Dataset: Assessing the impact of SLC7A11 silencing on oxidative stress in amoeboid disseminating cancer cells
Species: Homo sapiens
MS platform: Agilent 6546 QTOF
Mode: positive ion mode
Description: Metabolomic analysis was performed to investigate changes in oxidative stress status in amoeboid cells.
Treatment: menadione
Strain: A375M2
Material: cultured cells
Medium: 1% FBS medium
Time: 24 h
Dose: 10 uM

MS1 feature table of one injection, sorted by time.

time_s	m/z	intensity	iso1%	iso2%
922	733.274	9.6e3	41	-
922	485.231	7.7e3	-	-
922	258.276	5.4e3	-	-
923	244.261	1.8e4	-	-
923	200.235	7.2e3	-	-
923	254.244	5.4e3	-	-
924	441.205	1.9e4	18	-
924	414.328	1.5e4	29	-
924	471.215	1.2e4	30	-
924	425.167	8.9e3	-	-
924	332.327	7.1e3	-	-
925	227.123	1.4e4	-	-
925	242.914	5.6e3	-	-
926	327.128	1.7e4	20	-
927	353.153	6.6e3	-	-
928	293.144	1.4e4	-	-
928	263.234	5.8e3	-	-
929	301.072	1.6e4	31	-
930	320.200	1.1e4	-	-
930	279.090	5.7e3	-	-
930	321.202	5.2e3	-	-
932	426.159	1.5e4	26	-
936	310.268	1.0e4	-	-
937	475.388	1.0e4	40	-
938	390.332	5.7e3	-	-
939	1162.620	2.8e4	72	30
939	626.239	2.1e4	31	-
939	1178.614	1.4e4	85	46
939	1038.494	1.2e4	68	32
939	829.267	7.6e3	49	-
940	1076.399	8.8e3	65	-
941	244.260	6.9e3	-	-
941	1078.304	5.7e3	55	-
942	453.072	2.8e4	29	-
942	211.142	6.7e3	-	-
944	881.490	2.5e4	61	25
944	547.237	8.7e3	-	-
944	897.484	7.8e3	57	-
944	204.037	5.4e3	-	-
945	383.064	2.4e4	24	11
